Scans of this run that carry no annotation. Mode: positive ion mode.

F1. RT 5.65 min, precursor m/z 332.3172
Mass	I
88.075	107
107.083	65
118.087	221
122.081	344
137.850	79
158.926	55
164.138	51
174.880	57
174.980	60
184.012	66
185.009	53
190.879	58
198.928	51
228.960	51
243.173	57
251.029	62
252.282	51
254.051	62
268.855	57
270.275	53
284.294	999
284.914	55
285.295	342
313.659	54
314.307	58
314.349	54
315.302	55
332.316	111

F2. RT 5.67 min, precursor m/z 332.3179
Mass	I
88.072	98
100.071	93
104.069	107
118.087	288
121.088	89
122.079	141
124.837	73
125.097	93
201.986	82
205.019	95
222.037	70
250.195	145
252.260	77
256.908	79
263.246	77
269.703	98
270.278	86
271.286	102
284.294	999
285.314	127
287.325	52
298.290	102
301.179	82
314.309	86

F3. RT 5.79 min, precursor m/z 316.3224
Mass	I
88.075	75
102.088	70
106.086	645
118.089	85
141.073	59
150.804	59
152.934	66
185.015	69
192.877	64
196.919	80
209.097	72
213.035	62
227.089	70
227.265	58
230.950	64
232.864	88
243.282	82
254.181	69
257.065	61
268.262	66
272.293	101
296.291	61
297.295	80
298.309	237
299.308	72
314.300	77
314.328	88
316.319	999

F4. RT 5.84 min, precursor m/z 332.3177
Mass	I
88.075	77
104.067	60
116.068	74
118.085	315
119.088	76
122.078	121
123.084	49
128.892	54
139.006	50
143.002	57
147.045	70
163.057	76
192.965	80
195.070	49
198.071	48
200.206	58
201.001	72
203.998	74
226.957	42
271.284	58
282.077	46
284.293	999
285.300	248
286.307	50
288.281	52
314.304	78
325.889	45
332.313	126

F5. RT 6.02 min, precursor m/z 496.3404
Mass	I
97.103	86
104.108	144
125.000	220
149.058	71
162.946	50
163.017	82
163.920	55
166.063	92
183.883	53
184.074	999
185.080	68
188.914	71
194.249	65
214.918	52
256.976	79
258.115	52
306.901	50
308.852	76
313.282	131
329.164	79
339.888	100
344.136	68
358.852	79
365.266	58
372.079	60
372.252	52
444.110	63
496.347	73

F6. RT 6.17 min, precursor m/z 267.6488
Mass	I
98.986	186
102.999	213
104.106	446
112.990	583
113.993	163
118.918	180
121.018	190
125.002	240
130.022	173
136.932	386
139.032	190
140.919	163
163.949	260
166.068	223
172.949	150
176.961	150
180.956	206
181.963	233
183.066	170
184.071	999
192.958	270
193.955	176
198.969	160
199.975	176
200.958	156
219.093	156
228.923	153
240.091	156

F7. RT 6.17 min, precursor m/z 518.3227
Mass	I
55.062	87
104.106	356
105.106	92
124.997	94
146.982	398
180.952	110
181.027	100
184.073	999
218.107	98
257.241	96
258.105	79
265.111	83
290.985	102
296.188	90
313.273	158
314.275	90
315.270	81
322.130	104
339.293	112
368.221	106
376.206	85
391.157	79
433.221	102
438.394	90
459.250	647
460.248	327
461.254	81
516.422	90

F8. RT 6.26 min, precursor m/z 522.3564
Mass	I
104.104	115
125.000	207
166.070	46
180.923	55
184.073	999
185.082	50
186.073	60
192.951	45
214.923	64
219.072	47
222.896	64
247.165	45
258.116	67
259.939	65
265.257	56
297.230	61
303.015	64
339.294	118
374.984	73
386.471	66
453.950	92
467.202	55
504.331	54

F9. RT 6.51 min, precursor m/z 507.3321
Mass	I
120.080	66
184.072	91
195.001	77
204.931	61
214.920	74
239.229	67
252.074	57
257.240	59
265.274	77
293.178	81
309.902	79
313.085	66
313.279	116
321.067	67
332.805	89
336.818	91
372.167	61
375.116	67
381.188	69
404.806	64
412.093	71
415.207	67
421.204	101
453.184	76
487.433	74
504.480	69
505.314	136
507.330	999

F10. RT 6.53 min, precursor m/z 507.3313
Mass	I
95.083	64
109.099	88
171.059	92
176.993	178
184.074	90
195.006	144
196.010	130
201.003	84
227.133	104
230.113	102
243.117	86
257.259	106
265.260	86
278.893	74
313.134	80
313.271	290
319.018	68
326.079	66
327.179	96
341.302	80
374.161	90
379.860	82
418.093	72
420.176	74
434.244	110
457.355	66
505.261	94
507.329	999

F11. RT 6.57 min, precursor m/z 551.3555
Mass	I
155.049	118
186.087	92
186.965	90
188.917	115
198.967	90
220.177	147
263.243	110
288.290	61
292.224	55
307.183	144
308.991	92
315.920	136
321.188	136
346.837	147
373.118	113
400.324	95
419.192	115
421.802	81
425.215	64
425.305	127
428.980	173
430.472	144
505.748	139
551.354	999

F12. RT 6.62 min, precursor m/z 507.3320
Mass	I
141.139	122
142.065	74
154.970	101
171.067	85
189.010	70
200.100	93
206.929	62
214.926	99
256.893	68
270.279	64
270.894	68
285.105	68
299.325	83
318.794	74
353.010	76
359.244	56
361.105	83
386.991	99
391.095	80
405.066	97
421.221	159
424.810	80
433.185	87
434.191	74
440.500	93
451.217	101
505.306	68
507.330	999

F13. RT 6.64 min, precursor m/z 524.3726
Mass	I
98.983	86
104.106	206
124.997	86
126.009	78
137.139	138
166.071	118
173.013	92
184.073	999
185.074	86
186.074	78
233.214	86
251.140	94
258.118	90
259.113	82
265.261	76
309.202	78
317.978	140
324.186	82
341.302	146
347.950	100
368.890	74
379.454	74
387.211	92
420.358	114
492.804	92
494.444	84
521.379	86
522.388	84

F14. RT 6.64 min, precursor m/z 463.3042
Mass	I
112.046	110
156.074	92
158.065	118
172.947	78
186.085	98
214.018	112
218.066	96
236.120	98
264.005	89
286.979	87
294.313	134
306.278	80
307.989	114
352.050	123
353.844	130
355.049	96
359.184	85
361.199	98
375.278	87
378.869	94
381.215	94
389.876	96
397.168	83
416.189	96
419.172	83
450.533	114
461.285	101
463.300	999

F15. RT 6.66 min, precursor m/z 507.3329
Mass	I
95.085	80
113.057	68
120.973	79
127.034	91
138.917	82
155.064	82
173.015	100
179.972	66
180.934	66
215.089	88
231.113	69
243.121	100
286.948	68
314.815	69
323.957	95
340.651	119
341.297	69
352.017	100
359.176	77
363.179	91
375.104	86
377.797	68
381.184	99
407.812	69
417.293	95
421.210	119
504.466	73
507.329	999

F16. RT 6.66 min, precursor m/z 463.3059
Mass	I
95.085	110
143.071	120
164.146	120
170.926	95
186.071	93
199.088	95
214.032	85
215.089	83
244.935	60
247.920	108
292.990	113
317.177	113
325.875	141
328.879	75
337.052	133
337.161	233
341.275	128
342.857	55
377.191	100
388.052	105
396.842	105
397.183	80
400.870	128
419.172	73
461.400	100
461.785	110
463.303	999

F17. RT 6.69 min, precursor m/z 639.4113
Mass	I
200.105	119
241.134	83
247.206	80
254.254	99
315.087	78
337.220	76
354.926	94
371.170	69
374.881	85
376.064	46
392.898	110
453.175	67
495.240	113
499.142	55
514.847	87
517.748	44
530.080	101
542.450	87
572.957	115
617.488	57
639.410	999

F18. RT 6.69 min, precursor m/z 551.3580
Mass	I
111.040	91
126.065	91
166.055	143
183.069	106
184.074	101
186.924	121
215.948	131
220.939	118
267.920	126
270.282	141
303.025	121
308.908	151
313.173	128
314.254	88
321.206	91
322.212	93
335.702	151
352.039	138
357.219	101
384.835	121
414.223	93
445.234	101
451.204	98
457.194	106
463.042	86
475.204	103
549.393	88
551.355	999

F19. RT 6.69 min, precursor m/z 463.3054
Mass	I
111.044	63
156.070	119
161.960	61
209.923	81
215.090	73
216.047	63
216.088	57
218.084	64
238.107	66
289.139	64
294.316	78
295.330	60
307.190	58
341.246	61
342.860	67
346.942	66
356.881	78
374.311	88
378.173	63
379.169	64
381.168	61
383.163	58
401.160	72
403.306	64
419.176	66
436.116	79
451.201	99
463.303	999

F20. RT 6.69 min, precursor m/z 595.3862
Mass	I
137.034	67
141.101	94
183.069	67
186.090	54
211.127	93
230.111	65
245.047	114
249.912	62
252.269	56
263.072	65
288.078	78
315.186	56
317.117	65
337.198	98
382.933	64
406.841	53
409.098	54
422.236	65
431.997	78
437.192	53
536.137	74
554.425	69
556.351	105
584.204	56
592.230	64
592.778	65
593.373	56
595.382	999

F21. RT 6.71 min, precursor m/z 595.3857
Mass	I
198.897	100
215.910	77
221.909	94
231.125	79
237.126	105
262.939	79
268.985	94
286.907	67
316.132	86
331.177	61
335.115	69
387.241	92
418.927	63
420.182	79
423.192	65
447.763	111
461.002	82
466.287	71
473.357	73
481.190	56
509.265	65
523.287	84
523.319	165
531.078	69
541.176	69
547.789	56
589.344	77
595.383	999

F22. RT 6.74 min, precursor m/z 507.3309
Mass	I
121.099	67
142.064	49
155.068	52
156.074	78
188.013	46
194.110	56
200.101	48
214.119	44
255.304	50
268.118	51
275.076	47
280.226	42
285.021	42
310.202	48
313.049	52
339.291	115
341.105	45
349.312	44
351.815	46
360.096	70
371.160	52
377.820	52
381.197	74
412.379	54
412.880	53
463.264	45
505.346	46
507.328	999

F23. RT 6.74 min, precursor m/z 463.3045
Mass	I
108.092	72
111.043	59
112.050	58
141.122	57
155.007	64
156.078	116
172.999	57
187.926	58
199.096	75
204.936	61
215.092	57
231.101	56
240.886	54
290.171	59
294.309	141
335.170	54
337.166	79
349.037	57
365.144	54
385.158	64
385.318	72
391.216	77
395.092	56
402.172	63
416.058	58
433.216	86
448.445	65
463.302	999

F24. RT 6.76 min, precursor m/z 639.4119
Mass	I
121.029	86
171.793	58
194.011	119
201.901	100
214.920	130
215.089	100
223.967	105
269.103	83
301.138	77
303.981	130
304.998	83
331.231	75
335.254	75
363.159	108
363.186	89
371.162	69
402.771	111
462.845	91
477.198	58
500.547	83
524.298	80
549.219	89
591.475	108
639.407	999

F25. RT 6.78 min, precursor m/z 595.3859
Mass	I
123.115	38
142.057	52
186.131	37
196.088	41
200.105	45
232.925	49
259.119	44
279.202	38
307.023	44
364.157	51
378.118	52
428.247	48
438.852	48
441.042	40
442.067	53
467.164	59
469.130	36
479.181	37
503.233	40
506.290	45
530.024	35
552.286	41
555.370	37
588.345	38
592.191	62
592.491	38
593.372	41
595.381	999

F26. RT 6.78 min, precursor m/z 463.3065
Mass	I
127.038	109
155.012	105
156.073	60
171.067	66
176.964	59
186.086	60
199.090	100
215.085	60
223.952	51
225.103	57
225.951	50
237.154	87
245.081	67
269.873	65
294.313	77
301.138	54
303.908	61
312.330	91
313.144	50
315.238	51
344.239	55
351.054	53
377.177	53
383.156	87
395.104	52
433.196	51
448.320	58
463.302	999

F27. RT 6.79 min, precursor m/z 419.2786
Mass	I
107.015	90
130.093	89
142.061	123
155.064	85
171.064	80
175.041	74
186.921	78
199.088	100
206.882	81
209.048	83
217.051	78
229.047	76
248.129	87
256.001	81
257.141	94
261.040	119
271.087	80
279.022	78
282.839	92
285.115	81
286.271	83
293.131	141
294.146	78
318.318	94
334.039	74
341.091	94
401.985	83
419.275	999

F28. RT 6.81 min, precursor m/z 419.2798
Mass	I
111.048	86
127.040	96
129.093	80
136.939	102
142.907	108
155.074	96
161.080	142
163.149	90
177.086	106
180.177	110
186.017	120
198.908	94
200.096	104
204.069	94
210.982	96
216.939	92
217.960	94
240.011	86
251.183	92
256.255	90
261.915	80
282.919	88
293.134	122
304.859	86
315.178	102
368.886	102
377.183	86
419.275	999

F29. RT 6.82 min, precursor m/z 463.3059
Mass	I
107.083	51
111.042	161
171.066	64
172.067	46
184.100	49
185.112	58
186.084	203
199.098	55
215.089	74
216.096	64
229.983	49
233.924	50
252.038	45
281.049	68
294.315	63
315.832	55
357.225	50
358.090	49
362.439	59
369.894	74
377.193	103
378.204	55
381.882	55
401.155	49
415.170	45
417.117	63
448.327	44
463.301	999

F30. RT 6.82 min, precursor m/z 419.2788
Mass	I
129.095	111
130.096	111
136.934	87
138.919	102
142.059	125
147.117	85
151.009	106
155.069	83
157.101	80
158.929	120
167.061	92
178.932	123
186.027	83
187.068	111
190.997	116
199.860	102
200.102	158
206.888	130
214.920	125
221.921	125
293.130	104
298.145	104
319.127	97
335.170	109
341.164	97
349.238	123
379.162	87
419.275	999

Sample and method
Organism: Homo sapiens
Acquired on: maXis
Method: UPLC-MS/MS, maXis
Material: sputum
Data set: CF and non-CF sputa UPLC-MS/MS
Accession: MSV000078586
